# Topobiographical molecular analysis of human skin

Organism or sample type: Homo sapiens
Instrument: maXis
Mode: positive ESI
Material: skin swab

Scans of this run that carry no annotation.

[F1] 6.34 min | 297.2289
tall (above 50% of base peak) | 169.1204, 279.2308
medium (15-50%) | 127.1098, 280.2321, 153.1248, 123.1159, 177.0878
short (below 15%) | 261.2167, 109.0994, 95.0831, 233.2257, 121.1011, 209.1500, 155.1410, 170.1242, 251.2352, 135.1155, 277.2140, 105.0321, 195.1339, 154.1290, 149.1296

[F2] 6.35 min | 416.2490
tall (above 50% of base peak) | 319.2832
medium (15-50%) | 151.0943, 320.2864
short (below 15%) | 199.1664, 105.0316, 177.0854, 342.2858, 336.3052, 162.1261, 325.7184, 145.1294, 320.6539, 416.2500, 369.2586, 142.0348, 152.0958, 267.1566, 133.0839, 157.0254, 372.1678, 136.9792, 187.0234

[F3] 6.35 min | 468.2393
tall (above 50% of base peak) | 177.0895
medium (15-50%) | 129.0889, 329.1935, 377.1927, 178.0937, 105.0322
short (below 15%) | 130.0931, 123.0415, 390.7075, 451.2731, 201.0764, 151.1153, 100.0771, 106.0365, 451.2351, 461.1941, 119.0790, 389.2312, 438.2098, 451.3529, 177.0590, 192.0128

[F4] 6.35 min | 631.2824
tall (above 50% of base peak) | 337.1028, 338.1056
medium (15-50%) | 319.2249, 119.0487, 191.1059, 315.1192, 453.2502, 365.1312, 437.1883, 149.0581, 184.1497
short (below 15%) | 436.2683, 148.0588, 193.1080, 335.2782, 596.3302, 105.0663, 109.0985, 415.2091, 552.3928, 135.0801, 153.0892

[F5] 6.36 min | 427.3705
tall (above 50% of base peak) | 324.3236
medium (15-50%) | 325.3277
short (below 15%) | 105.0337, 367.2471, 425.2812, 177.0887, 411.3605, 185.1182, 277.2050, 129.0216, 143.0507, 163.0726, 159.1175, 298.1913, 375.2617, 209.1137, 223.1057, 349.1169, 352.1845

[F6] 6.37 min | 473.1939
tall (above 50% of base peak) | 149.0588, 177.0923, 105.0322
medium (15-50%) | 150.0600, 147.0782, 349.1577, 235.0143, 324.1629
short (below 15%) | 173.0894, 203.0574, 428.2082, 317.1261, 359.0304, 178.0907, 127.0756, 121.0646, 179.0992, 203.1878, 262.1112, 315.1629, 438.7509, 471.3943

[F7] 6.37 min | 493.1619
tall (above 50% of base peak) | 105.0325, 149.0579
medium (15-50%) | 215.1821, 339.1883, 257.1873, 141.1098, 295.1915, 109.0985, 111.0434, 127.0734, 135.0847, 258.9983, 215.0198, 346.7768, 365.1446, 379.2933, 155.0460, 177.0907, 279.1858, 328.7898, 381.0998, 99.0416

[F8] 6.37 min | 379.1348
tall (above 50% of base peak) | 337.1028, 338.1070, 228.0986, 377.1926, 177.0907, 348.0998, 189.1255, 191.1074, 362.3002, 376.2373, 186.9662, 314.2106, 347.2545, 363.3492, 204.0758, 313.1472, 146.1082, 195.1245, 198.1270, 250.9654, 312.2507, 333.3043

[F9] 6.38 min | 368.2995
tall (above 50% of base peak) | 106.0842, 366.1356
medium (15-50%) | 307.2620, 350.3003
short (below 15%) | 365.1345, 309.2715, 107.0886, 327.2000, 308.2601, 193.1218, 125.1332, 345.2053, 351.3071, 366.2437, 238.1886, 239.1623, 183.1339, 91.0537, 122.1027, 127.1070, 171.0084, 191.1087

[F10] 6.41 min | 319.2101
tall (above 50% of base peak) | 211.2032, 179.1028, 266.2499, 285.2373, 257.1331, 151.0615, 150.0735, 165.0656, 172.0968, 140.1173, 261.1079, 285.2073, 97.0983, 120.9521, 137.1304, 213.1754, 273.0739
medium (15-50%) | 109.0984, 145.0622, 161.1301, 173.0580, 282.0900

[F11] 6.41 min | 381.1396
tall (above 50% of base peak) | 379.1496
short (below 15%) | 379.2408, 177.0907, 201.1107, 363.3033, 119.0811, 323.1386, 341.1169, 286.1012, 337.2357, 105.0329, 228.2066, 243.0272, 318.1310, 342.1642, 237.0975, 239.2361, 337.0715, 372.7777, 373.6573, 165.1218, 317.1247

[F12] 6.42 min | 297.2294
tall (above 50% of base peak) | 279.2301, 153.1256
medium (15-50%) | 251.2343, 233.2237, 243.2095, 280.2337, 183.1356, 137.1307, 261.2176, 135.1137
short (below 15%) | 109.0993, 163.1449, 121.1006, 177.0890, 135.0786, 161.0956, 95.0826, 167.1056, 154.1292, 153.0902, 149.1321, 181.1544

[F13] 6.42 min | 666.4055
tall (above 50% of base peak) | 184.0718, 367.2439
medium (15-50%) | 124.9978, 368.2475
short (below 15%) | 365.1300, 366.1364, 319.2231, 185.0769, 367.1408, 353.2499, 368.1705, 663.4395, 663.4835, 369.2500, 629.3617, 161.0898, 222.1506, 369.1707, 630.3879, 159.8230, 177.1092, 320.6894

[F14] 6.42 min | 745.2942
tall (above 50% of base peak) | 743.4356, 105.0308, 101.0580, 320.1805, 201.1091, 401.2654, 149.0548, 177.0889, 368.2430, 725.3859, 432.1049, 300.1928, 291.2729, 159.1027, 233.1862, 235.1485, 481.2309, 523.5422, 576.3281, 178.0920, 183.1017, 413.2223

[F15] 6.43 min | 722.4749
tall (above 50% of base peak) | 379.1500, 365.1327
medium (15-50%) | 380.1528, 377.1923, 705.4725, 367.2457, 184.0681, 177.0891, 319.2217, 247.2025
short (below 15%) | 293.2034, 705.5240, 201.1087, 135.1125, 401.2130, 366.1402, 706.3690, 577.3021, 375.2508, 297.2411, 706.4823, 382.1485

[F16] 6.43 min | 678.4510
tall (above 50% of base peak) | 365.1336, 337.1023
medium (15-50%) | 661.4500, 367.2447, 379.1500, 662.4561, 366.1360
short (below 15%) | 368.2408, 335.2509, 133.0851, 380.1506, 163.0747, 101.0580, 344.1716, 381.2574, 166.9972, 291.2319, 367.1332, 371.2137, 163.1106, 345.2701, 346.2603

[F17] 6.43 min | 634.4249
tall (above 50% of base peak) | 617.4257, 337.1034, 319.2201
medium (15-50%) | 338.1045, 618.4219, 247.2020, 133.0870, 291.2262, 320.2232, 175.0936
short (below 15%) | 619.4177, 177.1081, 335.1908, 321.1077, 492.2873, 121.0623, 365.1328, 367.2396, 259.1309, 631.3589, 491.2733, 95.0890

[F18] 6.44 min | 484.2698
tall (above 50% of base peak) | 177.0896
medium (15-50%) | 349.1627
short (below 15%) | 105.0326, 178.0931, 345.2251, 467.2621, 350.1678, 145.1205, 163.1313, 123.0427, 217.1063, 255.1562, 179.0974, 273.1690, 346.2315, 155.0686

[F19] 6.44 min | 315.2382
tall (above 50% of base peak) | 149.0583, 205.1939, 177.0887, 223.2046
medium (15-50%) | 105.0319, 279.2285, 297.2440, 109.0990, 121.1007, 123.1143, 150.0622, 206.1981, 178.0930, 135.1144, 224.2055
short (below 15%) | 219.2061, 149.1296, 153.1262, 106.0345, 233.2185, 95.0882, 207.1719

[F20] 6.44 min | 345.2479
tall (above 50% of base peak) | 163.0744, 129.0531
medium (15-50%) | 105.0332, 164.0777, 111.0412, 101.0590
short (below 15%) | 327.1901, 255.1931, 327.2498, 215.1261, 197.1181, 120.9959, 249.1213, 239.1409, 105.0704, 147.0652, 157.0852, 286.1115, 279.2357, 121.0637, 173.0921, 256.1974

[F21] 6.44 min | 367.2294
tall (above 50% of base peak) | 365.1339
short (below 15%) | 365.2603, 131.1024, 227.1262, 243.0953, 307.2646, 235.0926, 121.0987, 133.0888, 136.9141, 334.1507, 126.1004

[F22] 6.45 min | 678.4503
tall (above 50% of base peak) | 365.1333
medium (15-50%) | 337.1032
short (below 15%) | 366.1373, 338.1066, 661.4571, 540.8098, 367.2436, 379.1481, 105.0317, 163.0771, 377.1961, 115.0502, 337.2335, 415.2011, 662.4614, 149.0588, 105.0683, 365.2030, 524.3343, 164.0770, 368.2377, 395.8686

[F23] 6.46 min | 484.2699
tall (above 50% of base peak) | 177.0894
medium (15-50%) | 349.1611
short (below 15%) | 345.2245, 178.0926, 105.0320, 255.1561, 163.1331, 145.1204, 467.2640, 133.0836, 359.2018, 123.0422, 346.2308, 350.1633, 141.1115, 106.0365, 189.1610, 155.0679, 482.2828, 273.1683, 111.0424, 217.1046

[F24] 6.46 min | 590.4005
tall (above 50% of base peak) | 573.3963
medium (15-50%) | 574.4026, 177.1136, 291.2276, 447.2526, 575.3978
short (below 15%) | 292.2388, 265.1637, 121.0658, 133.0839, 93.0675, 147.0800, 467.3369, 335.2581, 167.1077, 249.1419, 365.1403, 587.4495, 227.0878, 463.2072, 489.7423, 153.0522

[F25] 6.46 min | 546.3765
tall (above 50% of base peak) | 529.3699
medium (15-50%) | 530.3738, 403.2310, 177.1110, 133.0855
short (below 15%) | 247.2013, 221.1375, 211.1273, 291.2328, 404.2390, 135.0778, 467.3441, 263.2326, 123.0118, 359.2075, 145.1018, 253.1401, 227.1361, 335.2551, 397.1393, 119.0868, 178.1187

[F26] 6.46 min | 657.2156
tall (above 50% of base peak) | 105.0318, 655.3802, 163.0755, 177.0882
medium (15-50%) | 123.0413, 343.1484, 641.4910, 365.1347, 138.1030, 625.4131, 453.3316, 505.3118, 121.0986, 160.1197, 190.1165, 415.2123, 597.3889, 105.0663, 302.2390, 177.1269, 358.2172, 368.4337

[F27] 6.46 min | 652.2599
tall (above 50% of base peak) | 337.1034
medium (15-50%) | 177.0897, 377.1939, 338.1073, 105.0325
short (below 15%) | 339.1107, 111.0424, 123.0476, 378.1981, 649.4214, 650.4014, 131.0871, 269.8050, 161.0999, 207.1346, 109.0985, 117.0871, 149.1300, 183.0156, 184.0795, 138.9314, 279.2356

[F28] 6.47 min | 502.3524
tall (above 50% of base peak) | 485.3450, 359.2032
medium (15-50%) | 486.3521
short (below 15%) | 360.2090, 291.2278, 335.2588, 121.0638, 177.1124, 407.3361, 163.0691, 165.0858, 133.0840, 135.0778, 361.2065, 292.2323, 487.3601, 494.2979, 177.0928, 177.1648, 247.0888, 303.2041, 305.1667

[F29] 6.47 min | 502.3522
tall (above 50% of base peak) | 485.3466, 359.2031, 486.3446
medium (15-50%) | 291.2315
short (below 15%) | 177.1120, 133.0845, 165.0875, 487.3510, 335.2544, 342.2957, 235.1186, 271.1528, 305.1804, 121.0609, 315.1727, 360.2084, 336.2671, 407.3352, 253.1394, 292.2342, 327.2574, 219.1115

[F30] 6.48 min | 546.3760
tall (above 50% of base peak) | 529.3704
medium (15-50%) | 530.3759, 403.2312
short (below 15%) | 133.0853, 177.1061, 291.2277, 221.1368, 335.2587, 531.3871, 247.2051, 191.1429, 315.1778, 160.9861, 309.0755, 404.2289, 410.2607, 321.1199, 161.1362, 135.1114, 253.1365, 337.1014, 513.3292
